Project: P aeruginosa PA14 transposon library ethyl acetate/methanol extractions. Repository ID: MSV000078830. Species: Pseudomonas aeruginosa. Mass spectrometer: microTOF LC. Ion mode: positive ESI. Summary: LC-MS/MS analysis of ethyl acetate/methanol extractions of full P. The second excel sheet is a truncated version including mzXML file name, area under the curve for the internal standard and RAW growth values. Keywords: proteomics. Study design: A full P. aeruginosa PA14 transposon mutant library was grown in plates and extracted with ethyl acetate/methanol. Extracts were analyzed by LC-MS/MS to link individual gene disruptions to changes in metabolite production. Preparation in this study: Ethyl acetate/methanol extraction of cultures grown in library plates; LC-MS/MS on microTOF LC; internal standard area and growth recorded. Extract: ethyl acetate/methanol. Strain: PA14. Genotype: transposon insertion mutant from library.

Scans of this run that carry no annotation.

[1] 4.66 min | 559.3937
199.1044=105
235.1156=73
240.0870=109
245.1005=73
270.0958=66
270.1875=669
271.1927=132
272.1998=828
273.2102=148
286.2316=125
288.2009=999
289.1933=112
290.2067=96
301.2072=86
315.2052=96
437.2202=66

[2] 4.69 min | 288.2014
130.0652=17
144.0461=11
146.0596=12
147.0675=14
158.0604=33
159.0684=250
160.0704=33
162.0552=77
172.0760=65
173.0804=14
175.0630=112
176.0685=23
186.0879=89
187.0904=13
188.0712=32
189.0763=12
200.1039=11
270.1857=14
286.1800=44
288.1978=999

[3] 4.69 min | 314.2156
130.0641=25
146.0650=28
158.0589=83
159.0678=414
160.0756=112
161.0812=24
162.0553=78
163.0597=25
172.0749=166
173.0785=42
174.0599=50
175.0595=147
176.0702=53
183.0668=30
184.0762=172
185.0840=76
186.0940=47
188.0680=80
189.0760=22
196.0727=34
198.0911=48
199.1021=31
200.1024=20
202.0884=67
210.0883=46
211.0940=26
212.1050=25
214.1117=32
216.1032=34
224.1151=21
226.1234=49
240.1362=21
272.1998=34
296.2012=103
312.1974=22
314.2111=999

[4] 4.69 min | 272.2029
120.0446=18
130.0656=23
140.0399=19
159.0690=402
160.0757=28
168.0759=55
172.0754=162
173.0800=87
175.0629=66
176.0698=24
184.0777=360
185.0826=156
186.0732=63
188.0746=25
198.0929=30
199.0900=20
270.1849=448
272.2007=999

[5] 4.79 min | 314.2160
146.0605=35
156.0796=27
158.0594=142
159.0675=478
160.0741=69
162.0550=97
171.0711=24
172.0758=236
173.0805=38
174.0549=89
175.0636=131
176.0702=124
183.0665=35
184.0758=246
185.0800=90
186.0875=70
188.0730=145
196.0748=75
198.0916=76
199.0985=31
200.0995=25
202.0844=29
210.0915=25
211.0951=25
212.1046=35
216.1009=57
224.1086=20
230.1160=50
240.1365=28
254.1437=25
296.2008=63
312.1980=52
314.2125=999

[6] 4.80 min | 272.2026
92.0590=26
120.0517=35
147.0682=42
158.0618=28
159.0672=408
160.0726=65
168.0872=53
169.0850=32
171.2069=24
172.0752=194
173.0770=52
175.0594=196
184.0756=318
185.0843=108
185.2241=27
186.0860=110
187.0832=55
188.0696=46
196.0725=19
198.0904=27
199.0807=21
201.0997=26
211.1405=36
214.0868=27
216.1153=24
270.1029=18
270.1843=340
272.2003=999

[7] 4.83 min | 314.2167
130.0650=21
146.0611=69
158.0625=125
159.0676=489
160.0734=135
162.0552=92
163.0529=25
172.0759=306
173.0784=55
174.0550=88
175.0636=147
176.0722=86
183.0675=46
184.0759=177
185.0815=58
186.0913=64
188.0697=127
189.0777=22
196.0781=36
197.0856=22
198.0907=90
199.0936=31
200.1053=21
202.0857=51
210.0892=48
212.1033=43
216.1019=71
296.2018=89
314.2129=999

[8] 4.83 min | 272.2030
130.0663=23
144.0434=34
146.0580=27
156.0810=25
158.0576=22
159.0677=390
160.0718=41
161.0525=25
168.0782=70
169.0820=20
170.0614=30
172.0772=220
173.0807=81
175.0617=62
184.0759=351
185.0802=48
186.0865=49
187.1007=21
188.0696=31
190.0504=40
198.0966=33
202.0981=26
214.1149=48
228.1315=26
249.9544=20
270.1845=315
272.2002=999

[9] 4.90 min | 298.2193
145.0514=17
146.0596=13
156.0855=21
158.0653=27
159.0688=307
160.0744=47
162.0563=41
168.0789=53
170.0692=16
172.0748=291
173.0788=33
174.0525=15
175.0680=34
176.0733=14
179.0634=13
184.0757=130
185.0842=85
186.0901=92
187.1009=13
188.1486=15
197.0865=19
198.0898=68
199.1004=13
200.1054=15
202.0961=16
208.1599=17
210.0924=73
211.1089=20
212.1078=31
214.1201=16
223.9916=13
224.0933=31
235.1845=13
240.1369=34
296.2029=54
298.2158=999

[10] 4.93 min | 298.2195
120.0448=14
145.0551=12
158.0545=31
159.0690=280
160.0760=41
162.0700=21
168.0873=19
172.0771=191
173.0800=68
174.0663=21
175.0576=18
176.0735=12
177.0390=31
178.0497=13
182.0919=17
183.0650=20
184.0749=233
185.0827=215
186.0884=94
188.0698=39
196.0961=15
198.0908=78
198.1668=15
199.1011=17
201.0937=14
202.0801=14
205.0722=19
209.1265=16
210.0894=35
212.1076=24
214.1243=14
242.1500=16
256.1292=17
296.2011=125
298.2187=999

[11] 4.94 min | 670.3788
98.9723=104
101.0630=119
111.0036=73
112.0807=73
147.0656=93
153.1292=189
154.1283=73
167.0082=73
169.0490=82
171.1329=178
176.9882=79
193.0853=96
195.0566=85
200.9943=93
201.0756=90
203.0326=71
211.1257=135
229.1436=99
288.1765=87
289.2053=107
307.1328=87
315.1076=463
319.1675=110
323.1655=87
333.1246=121
335.1222=110
357.1812=93
381.2626=999
382.2660=175
399.2709=87
409.1819=71
503.2434=344
519.2145=121
527.3187=361
565.0971=79
569.3629=93

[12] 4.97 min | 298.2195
93.9768=8
98.1116=15
145.0522=21
156.0808=12
158.0619=10
159.0690=172
160.0811=34
161.0742=13
168.0860=22
172.0747=185
173.0814=25
173.9147=8
175.0513=8
176.0817=13
183.0683=22
184.0765=181
185.0857=116
186.0876=77
187.0918=8
188.0695=14
189.0673=8
192.0677=19
197.1113=8
198.0898=30
199.0917=10
200.1093=19
210.0865=29
211.1033=15
212.1025=27
214.1165=8
217.0814=10
254.2857=8
256.2002=10
284.1863=8
296.1988=42
298.2156=999

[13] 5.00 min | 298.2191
158.0630=31
159.0688=319
168.0815=44
172.0744=211
173.0831=44
182.0951=13
183.0673=45
184.0755=251
185.0818=138
186.0915=59
198.0905=38
199.0944=17
210.0937=60
211.0958=23
214.1240=16
296.2003=79
298.2166=999

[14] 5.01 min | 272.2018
116.0559=116
130.0570=167
146.0574=167
147.0685=185
159.0726=546
160.0684=88
161.0732=125
172.0759=379
173.0752=97
175.0682=190
184.0768=999
185.0842=375
186.0845=171
188.0708=97
198.0907=176
200.1094=102
214.0867=148
228.1024=116
258.1731=139
268.1718=102
270.1826=944

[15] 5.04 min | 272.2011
83.0913=46
145.0473=60
146.0547=135
158.0621=74
159.0676=247
168.0857=48
172.0755=183
174.0625=86
175.0680=170
184.0757=255
185.0828=159
186.0751=60
188.0741=65
199.0650=53
212.1700=60
228.0930=55
270.1857=358
272.1976=999

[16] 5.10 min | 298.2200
159.0678=290
160.0714=32
168.0851=44
170.0616=13
172.0762=225
173.0827=40
184.0764=312
185.0809=159
186.0898=113
187.0963=13
198.0909=51
298.2180=999

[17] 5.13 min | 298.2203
159.0683=332
160.0695=22
168.0810=66
172.0772=234
173.0816=29
184.0761=406
185.0845=233
186.0921=69
198.0925=34
298.2172=999

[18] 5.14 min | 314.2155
120.0403=24
130.0661=18
146.0611=114
147.0675=16
158.0614=75
159.0682=303
160.0741=25
162.0534=97
170.0910=16
171.0673=28
172.0775=145
173.0792=31
174.0559=91
175.0626=237
176.0647=49
183.0675=58
184.0766=150
185.0839=40
188.0695=89
189.0795=33
198.0918=145
199.0939=25
200.0762=21
202.0864=41
203.0862=38
212.1071=29
216.0978=32
226.1234=19
240.1299=18
245.1055=33
254.1564=23
282.1834=17
296.2001=26
298.2214=32
312.2194=101
314.2129=999

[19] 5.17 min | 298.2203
130.0642=17
159.0678=334
160.0726=37
168.0798=54
172.0752=170
173.0801=37
184.0761=434
185.0825=268
186.0896=100
198.0899=51
298.2166=999

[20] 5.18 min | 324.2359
120.0446=144
145.0548=93
159.0662=619
160.0696=70
168.0804=79
172.0767=338
173.0831=59
180.0451=141
183.0706=129
184.0749=256
185.0802=121
186.0920=76
190.0290=73
191.0444=59
198.0919=549
199.0985=191
219.0674=56
226.1426=56
254.1536=70
291.1809=98
322.3633=82
324.2326=999

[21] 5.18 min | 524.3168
93.0707=63
98.9721=45
134.9949=47
153.0157=49
153.1290=101
154.1280=49
158.9928=42
159.1938=68
161.0084=43
169.0455=52
170.9934=47
171.1465=59
187.0618=132
188.9972=47
208.1502=59
211.1285=620
212.1343=97
245.0305=50
245.1104=61
248.1735=43
263.0430=70
263.1124=89
267.1809=43
273.1794=61
287.1165=113
287.1921=56
317.1285=85
323.1420=50
339.2180=43
357.1870=999
373.2177=90
381.2578=838
382.2663=45
397.2192=52
411.2169=43
416.2420=49

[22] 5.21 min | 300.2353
159.0672=243
160.0724=30
168.0783=14
172.0751=115
173.0796=39
184.0757=112
185.0807=74
186.0873=46
298.2171=321
300.2330=999

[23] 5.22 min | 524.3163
71.0506=57
85.0268=110
87.0473=46
111.1110=44
113.0950=42
135.1171=47
153.1304=79
171.1457=42
187.0642=59
189.0062=47
203.0208=99
203.0961=40
211.1288=355
212.1338=66
245.1007=139
263.0350=89
270.1275=53
281.1281=43
287.1156=119
298.2060=43
313.0928=73
331.1359=53
334.1192=42
357.1898=999
358.1895=54
373.2203=99
381.2592=794
382.2796=63
383.2965=47
392.1700=40
397.2100=44
409.1613=63
415.2245=76
465.2997=43

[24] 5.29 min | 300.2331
106.0572=48
146.0626=44
158.0623=38
159.0681=241
160.0721=67
161.0736=38
162.0783=57
168.0772=32
172.0800=170
173.0337=42
174.0497=59
183.0602=71
184.0771=206
186.0861=65
187.0923=42
188.0700=113
189.0415=69
190.0507=76
200.0648=38
214.0872=46
224.1062=50
243.1591=48
282.2776=38
298.2171=638
300.2310=999

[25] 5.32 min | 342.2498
97.0666=120
130.0644=153
158.0702=176
159.0679=999
160.0738=398
162.0537=458
169.0903=148
170.0927=116
172.0771=712
174.0573=129
176.0723=296
177.0390=139
183.0772=134
184.0773=698
186.0885=236
188.0736=259
196.0796=208
198.0927=421
200.1007=245
201.0634=134
211.1037=143
213.1088=157
214.0834=120
216.0996=203
225.1186=213
228.1412=120
230.1094=120
240.1367=120
240.2355=120
242.1235=171
254.1642=277
259.1473=143
268.1512=129
278.1162=129
324.2434=148
340.2289=444

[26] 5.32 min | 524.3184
83.0855=94
101.0566=103
116.9917=72
135.1136=91
141.9474=60
142.9973=72
153.1284=344
169.0406=178
187.0572=63
203.0260=78
211.1338=603
229.1473=75
245.1108=72
246.1097=75
260.1539=106
263.0450=91
270.1800=63
277.1781=121
281.1753=85
305.2477=75
314.0975=69
331.1639=78
355.1441=75
357.1878=999
366.7205=91
373.2184=103
381.2631=966
381.7633=69
382.2739=106
395.2182=66
408.3907=81
411.2070=196
433.2049=66
437.2074=63
439.2222=66
509.3017=94

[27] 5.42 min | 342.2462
146.0611=48
147.0657=23
158.0601=56
159.0668=271
160.0760=72
172.0754=174
175.0620=91
176.0737=28
183.0774=27
184.0757=90
185.0849=35
186.0834=72
188.0722=46
189.0733=38
192.0594=25
196.0699=44
198.0892=69
199.1012=25
200.0933=28
202.0894=31
203.0873=27
212.1145=33
214.1204=26
215.1236=29
216.0970=32
225.1055=32
227.1220=22
228.1414=36
238.1209=66
242.1409=43
243.1590=22
312.1804=26
324.2415=85
325.2361=46
340.2314=135
342.2440=999

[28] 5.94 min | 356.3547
83.0854=80
85.1018=111
93.0647=77
111.1177=117
122.1067=59
126.1400=102
135.1210=62
148.0798=86
153.1249=108
159.0573=77
167.1481=83
172.0779=259
173.0921=71
177.1620=55
186.0994=71
188.0435=71
195.0920=74
200.1095=77
233.2235=71
260.1024=65
278.2437=71
280.3102=68
303.3130=62
354.2782=999

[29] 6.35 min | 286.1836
120.0379=81
142.0690=55
145.0627=77
146.0641=201
147.0697=138
158.0622=114
159.0679=111
160.0800=68
162.0538=212
168.0807=70
172.0740=66
173.0838=50
175.0631=794
176.0713=144
177.1119=52
184.0836=68
186.0526=999
187.0808=52
188.0693=424
189.0639=52
197.1005=59
198.0911=118
199.0921=63
201.0719=63
214.0944=74
225.1186=63
227.9102=68
230.1578=90
232.1736=57
244.2833=79
248.1439=59
268.1722=66
270.1933=59
272.1995=214
284.2107=59
286.1851=962

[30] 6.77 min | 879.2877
116.0519=40
172.1156=269
173.1200=63
213.1928=51
286.0317=66
397.1472=44
471.1023=999
472.1028=278
473.1051=486
474.1146=84
475.1014=41

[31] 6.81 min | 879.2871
116.0492=43
117.0608=46
128.1453=40
172.1178=315
173.1174=57
213.1881=67
218.1145=80
218.1915=44
220.1731=43
242.1561=56
271.0294=41
286.0273=53
471.1022=999
472.1009=187
473.0997=597
474.1024=54

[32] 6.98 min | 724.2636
495.2644=67
607.3975=57
667.1866=47
683.2325=230
684.2284=78
685.2280=110
685.4371=999
686.4415=376

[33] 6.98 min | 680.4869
157.0623=72
172.1126=62
175.1530=67
241.1852=62
260.1645=64
283.2638=70
288.1836=64
302.1601=67
332.0492=67
350.0936=83
383.1353=182
384.1638=72
439.2015=675
440.2054=182
440.3724=80
495.2627=763
496.2624=335
497.2698=59
498.2863=75
510.1946=54
551.3307=999
552.3223=104
554.3308=51
565.2492=51
607.3870=530
608.3862=463
609.3897=163
631.4092=83
641.6368=59
643.2956=94
663.4520=343
664.4673=64
665.4590=54
677.5259=107

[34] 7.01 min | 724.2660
683.2317=247
684.2420=119
685.2318=126
685.4378=999
686.4401=259

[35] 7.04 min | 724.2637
667.1998=44
683.2324=356
684.2435=100
685.2275=137
685.4368=999
686.2297=60
686.4396=271

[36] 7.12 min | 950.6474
286.1812=999
287.1846=188
288.1964=993
289.1987=163

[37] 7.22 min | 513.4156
219.1721=57
274.1555=55
289.1517=57
289.2926=59
327.8005=77
368.3588=97
497.4334=57
509.3891=52
510.3102=117
510.5021=126
511.3364=87
513.4127=999

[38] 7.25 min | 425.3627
258.0404=66
384.4207=80
407.2708=45
408.2748=47
421.2295=80
423.3279=111
425.3633=999

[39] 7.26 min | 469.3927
102.0908=140
116.0597=110
123.1231=135
172.1167=644
217.2039=130
258.0404=120
286.0380=155
311.2964=575
312.2891=220
313.2171=145
328.3248=95
361.3573=110
368.3569=999
369.3609=115
376.3280=125
430.3045=175
453.4089=135
453.9037=150
466.5521=115
467.4637=140

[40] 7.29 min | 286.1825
146.0571=485
147.0651=514
159.0730=219
172.0785=219
175.0656=999
183.0680=209
184.0698=324
186.0604=733
187.0632=200
188.0688=923
196.0721=219
198.0858=200
201.0729=371
215.0947=276
240.2348=181
